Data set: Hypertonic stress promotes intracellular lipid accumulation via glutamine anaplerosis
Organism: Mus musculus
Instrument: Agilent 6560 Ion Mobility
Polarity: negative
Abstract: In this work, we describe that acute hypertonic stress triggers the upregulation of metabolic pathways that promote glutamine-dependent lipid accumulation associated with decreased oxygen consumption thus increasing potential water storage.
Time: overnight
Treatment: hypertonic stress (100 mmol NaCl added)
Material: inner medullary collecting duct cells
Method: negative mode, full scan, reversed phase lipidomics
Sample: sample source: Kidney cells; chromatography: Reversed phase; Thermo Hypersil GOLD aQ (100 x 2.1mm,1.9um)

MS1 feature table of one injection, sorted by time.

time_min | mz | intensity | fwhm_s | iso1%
22.27 | 292.9986 | 1.1e4 | 38 | -
22.28 | 255.0029 | 1.1e4 | 19 | -
22.28 | 1175.0779 | 7.9e3 | 168 | -
22.30 | 271.0041 | 1.1e4 | 9 | -
22.32 | 254.9878 | 1.5e4 | 21 | -
22.32 | 1177.0777 | 7.8e3 | 104 | -
22.33 | 304.9974 | 1.3e4 | 21 | -
22.33 | 279.0026 | 1.1e4 | 34 | -
22.35 | 254.9946 | 1.4e4 | 18 | -
22.35 | 299.1856 | 8.1e3 | 17 | -
22.37 | 369.0331 | 1.1e4 | 8 | -
22.38 | 214.9955 | 1.1e4 | 54 | -
22.38 | 202.9945 | 7.7e3 | 61 | -
22.40 | 276.9963 | 2.0e4 | 401 | -
22.40 | 337.0089 | 1.4e4 | 35 | -
22.40 | 264.9910 | 1.3e4 | 46 | -
22.40 | 296.9974 | 1.2e4 | 7 | -
22.40 | 222.9987 | 1.0e4 | 70 | -
22.42 | 421.1879 | 2.0e4 | 409 | -
22.42 | 329.0050 | 1.6e4 | 433 | -
22.42 | 321.0048 | 1.4e4 | 9 | -
22.43 | 515.0216 | 1.7e4 | 30 | -
22.43 | 305.0201 | 1.3e4 | 21 | -
22.43 | 263.0024 | 1.2e4 | 36 | -
22.43 | 347.0077 | 1.2e4 | 51 | -
22.43 | 218.9970 | 9.8e3 | 13 | -
22.43 | 221.0029 | 7.8e3 | 48 | -
22.45 | 297.0015 | 1.2e4 | 18 | -
22.45 | 270.9991 | 1.2e4 | 13 | -
22.45 | 266.9996 | 1.1e4 | 17 | -
22.45 | 260.9972 | 1.0e4 | 23 | -
22.45 | 271.0175 | 9.5e3 | 13 | -
22.47 | 381.0094 | 1.5e4 | 56 | -
22.47 | 209.0032 | 1.2e4 | 306 | -
22.47 | 230.9879 | 1.1e4 | 7 | -
22.47 | 311.0032 | 1.0e4 | 48 | -
22.47 | 170.9877 | 9.3e3 | 44 | -
22.48 | 212.9977 | 9.8e3 | 50 | -
22.48 | 178.9942 | 8.9e3 | 73 | -
22.48 | 431.2279 | 8.6e3 | 110 | -
22.50 | 336.9994 | 1.4e4 | 9 | -
22.50 | 607.0328 | 1.3e4 | 28 | -
22.50 | 337.0278 | 1.3e4 | 9 | -
22.50 | 229.0078 | 8.6e3 | 27 | -
22.52 | 197.0021 | 7.7e3 | 5 | -
22.53 | 925.0591 | 9.9e3 | 19 | -
22.55 | 242.9919 | 1.4e4 | 16 | -
22.55 | 451.0175 | 1.4e4 | 17 | -
22.55 | 251.0027 | 1.0e4 | 9 | -
22.57 | 401.0059 | 1.8e4 | 15 | -
22.57 | 301.0041 | 1.4e4 | 27 | -
22.57 | 199.0003 | 8.4e3 | 22 | -
22.62 | 241.0074 | 1.3e4 | 28 | -
22.62 | 273.0151 | 1.2e4 | 10 | -
22.62 | 435.0157 | 1.1e4 | 15 | -
22.62 | 201.1129 | 1.1e4 | 252 | -
22.62 | 267.0054 | 9.2e3 | 25 | -
22.63 | 242.9880 | 1.3e4 | 14 | -
22.63 | 266.9879 | 1.2e4 | 6 | -
22.66 | 257.1387 | 8.9e3 | 109 | -
22.66 | 357.1902 | 7.6e3 | 49 | -
22.66 | 260.9950 | 7.6e3 | 7 | -
22.70 | 832.6052 | 8.3e3 | 8 | -
22.71 | 254.9880 | 1.1e4 | 7 | -
22.71 | 315.0062 | 8.4e3 | 21 | -
22.73 | 185.0276 | 1.1e4 | 323 | -
22.73 | 185.0816 | 1.1e4 | 261 | -
22.73 | 298.9940 | 9.3e3 | 5 | -
22.76 | 229.1441 | 1.2e4 | 417 | -
22.76 | 236.9987 | 8.8e3 | 26 | -
22.76 | 243.1234 | 8.7e3 | 106 | -
22.78 | 866.5888 | 7.7e3 | 10 | -
22.80 | 315.1442 | 8.6e3 | 34 | -
22.80 | 345.1553 | 8.3e3 | 37 | -
22.81 | 870.6222 | 1.8e4 | 15 | 61
22.81 | 803.5633 | 1.0e4 | 18 | -
22.81 | 838.5583 | 7.7e3 | 14 | -
22.83 | 761.5165 | 1.9e4 | 20 | 34
22.83 | 873.6409 | 1.7e4 | 14 | 38
22.83 | 774.5505 | 1.1e4 | 20 | 46
22.83 | 840.5744 | 9.4e3 | 15 | 65
22.83 | 373.1861 | 9.2e3 | 224 | -
22.83 | 245.1025 | 8.8e3 | 27 | -
22.83 | 244.9972 | 7.7e3 | 13 | -
22.85 | 786.5286 | 2.5e4 | 19 | 50
22.85 | 317.1599 | 9.5e3 | 94 | -
22.85 | 254.9930 | 8.3e3 | 8 | -
22.85 | 331.0039 | 7.8e3 | 9 | -
22.86 | 802.5602 | 2.1e4 | 20 | -
22.86 | 814.5592 | 1.9e4 | 17 | 58
22.86 | 389.1811 | 7.8e3 | 21 | -
22.86 | 242.9920 | 7.7e3 | 9 | -
22.88 | 259.1183 | 1.7e4 | 39 | -
22.88 | 275.1131 | 7.8e3 | 21 | -
22.90 | 215.0924 | 1.5e4 | 92 | -
22.90 | 100.9334 | 1.1e4 | 34 | -
22.91 | 667.5126 | 1.1e4 | 26 | -
22.91 | 273.0977 | 8.4e3 | 21 | -
22.91 | 286.9951 | 8.3e3 | 17 | -
22.93 | 231.0872 | 2.3e4 | 22 | -
22.95 | 145.0504 | 1.4e4 | 27 | -
22.98 | 201.0766 | 8.6e3 | 25 | -
23.00 | 832.6048 | 7.9e3 | 20 | 49
23.01 | 226.9975 | 7.8e3 | 9 | -
23.06 | 804.5737 | 1.1e4 | 34 | 53
23.08 | 776.5457 | 8.2e3 | 16 | 46
23.10 | 506.3330 | 1.3e4 | 5 | -
23.23 | 146.9649 | 1.1e4 | 33 | -
23.33 | 304.9133 | 8.5e3 | 20 | 10
23.38 | 184.9498 | 1.2e4 | 22 | -
23.53 | 136.9832 | 1.4e4 | 24 | 4
23.54 | 206.9723 | 1.6e4 | 59 | 9
27.28 | 244.9861 | 8.2e3 | 18 | -
27.31 | 180.9885 | 1.3e4 | 23 | -
27.86 | 421.1861 | 2.4e4 | 9 | 27
27.87 | 201.1126 | 1.1e4 | 13 | 13
27.91 | 245.0005 | 1.0e4 | 7 | -
27.91 | 276.9935 | 9.9e3 | 55 | -
27.97 | 323.0121 | 1.1e4 | 53 | -
27.99 | 244.9981 | 8.7e3 | 56 | -
28.02 | 230.9870 | 1.1e4 | 24 | -
28.14 | 236.9963 | 9.7e3 | 117 | -
28.17 | 285.0004 | 8.2e3 | 29 | -
28.21 | 355.0132 | 1.2e4 | 128 | -
28.22 | 230.9867 | 9.9e3 | 20 | -
28.22 | 301.0031 | 9.0e3 | 83 | -
28.26 | 262.9973 | 9.0e3 | 15 | -
28.29 | 262.9931 | 8.8e3 | 14 | -
28.29 | 274.9957 | 8.7e3 | 20 | -
28.29 | 276.9961 | 8.5e3 | 32 | -
28.39 | 385.0094 | 8.1e3 | 16 | -
28.42 | 387.0196 | 1.0e4 | 42 | 19
28.42 | 369.0017 | 9.5e3 | 43 | -
28.44 | 257.0021 | 8.2e3 | 111 | -
28.45 | 215.1283 | 1.6e4 | 8 | 14
28.47 | 254.9868 | 9.3e3 | 69 | -
28.47 | 274.9940 | 9.2e3 | 4 | -
28.50 | 323.0077 | 1.0e4 | 22 | 16
28.52 | 269.0006 | 9.2e3 | 103 | -
28.55 | 326.9965 | 9.5e3 | 41 | -
28.55 | 280.9998 | 9.3e3 | 53 | -
28.55 | 272.9971 | 8.4e3 | 25 | -
28.64 | 305.0061 | 7.8e3 | 7 | -
28.65 | 447.0210 | 8.8e3 | 48 | 16
28.69 | 385.0102 | 8.6e3 | 57 | -
28.70 | 274.9963 | 9.6e3 | 57 | -
28.74 | 387.0142 | 9.6e3 | 19 | -
28.79 | 286.9963 | 1.1e4 | 70 | -
28.79 | 262.9976 | 9.6e3 | 22 | -
28.82 | 317.0028 | 8.4e3 | 55 | -
28.82 | 429.0159 | 8.0e3 | 30 | -
28.84 | 321.0079 | 9.5e3 | 75 | -
28.85 | 451.0185 | 8.6e3 | 36 | -
28.87 | 298.9938 | 1.1e4 | 16 | -
28.87 | 301.0055 | 9.0e3 | 6 | -
28.89 | 304.9971 | 8.7e3 | 16 | -
28.90 | 451.0354 | 8.7e3 | 7 | -
28.92 | 345.0042 | 1.1e4 | 46 | -
28.92 | 302.9991 | 8.1e3 | 44 | -
28.99 | 335.0020 | 8.4e3 | 70 | -
29.00 | 381.0103 | 8.8e3 | 13 | -
29.02 | 229.1441 | 1.5e4 | 10 | 22
29.02 | 305.0011 | 9.0e3 | 28 | -
29.03 | 292.9931 | 8.1e3 | 28 | -
29.05 | 323.0072 | 1.1e4 | 48 | -
29.05 | 409.0050 | 8.4e3 | 49 | -
29.07 | 324.9973 | 1.2e4 | 78 | -
29.07 | 283.0009 | 8.4e3 | 19 | -
29.08 | 264.9928 | 1.0e4 | 96 | -
29.10 | 469.0216 | 1.1e4 | 60 | 26
29.10 | 284.9988 | 8.8e3 | 86 | -
29.12 | 451.0136 | 1.1e4 | 12 | -
29.12 | 294.9999 | 8.2e3 | 106 | -
29.12 | 266.9873 | 7.8e3 | 26 | -
29.17 | 501.0205 | 1.1e4 | 79 | 21
29.18 | 336.9979 | 1.0e4 | 14 | -
29.18 | 300.9995 | 8.3e3 | 14 | -
29.18 | 315.0020 | 7.8e3 | 26 | -
29.22 | 353.0054 | 9.5e3 | 52 | -
29.25 | 447.0169 | 9.9e3 | 36 | -
29.25 | 343.0032 | 8.8e3 | 54 | -
29.25 | 254.9868 | 8.5e3 | 22 | -
29.27 | 333.0074 | 9.0e3 | 70 | -
29.28 | 349.0065 | 9.2e3 | 85 | -
29.28 | 375.0035 | 8.8e3 | 51 | -
29.30 | 331.0010 | 9.3e3 | 49 | -
29.30 | 545.0246 | 8.8e3 | 50 | -
29.32 | 395.0090 | 1.0e4 | 48 | -
29.32 | 298.9992 | 8.6e3 | 41 | -
29.32 | 282.9974 | 8.2e3 | 23 | -
29.33 | 431.0138 | 9.8e3 | 74 | -
29.33 | 495.0197 | 9.1e3 | 64 | -
29.37 | 292.9919 | 7.8e3 | 12 | -
29.43 | 439.0097 | 1.0e4 | 48 | -
29.55 | 243.1598 | 2.1e4 | 10 | 18
29.55 | 313.0009 | 8.1e3 | 73 | -
29.57 | 485.0161 | 1.0e4 | 73 | 25
29.57 | 268.9990 | 8.7e3 | 12 | -
29.57 | 304.9978 | 8.4e3 | 28 | -
29.58 | 493.0189 | 8.6e3 | 43 | -
29.60 | 445.0134 | 1.0e4 | 61 | -
29.60 | 236.9933 | 7.9e3 | 10 | -
29.63 | 427.0136 | 8.5e3 | 87 | -
29.65 | 336.9974 | 9.6e3 | 14 | -
29.70 | 207.1388 | 7.9e3 | 7 | -
29.73 | 324.9967 | 9.4e3 | 4 | -
29.73 | 429.0125 | 9.0e3 | 39 | -
29.75 | 637.0330 | 7.6e3 | 46 | -
29.83 | 511.2340 | 9.0e3 | 9 | -
29.83 | 326.9998 | 7.7e3 | 16 | -
29.85 | 343.0005 | 8.0e3 | 26 | -
29.88 | 244.9849 | 7.8e3 | 10 | -
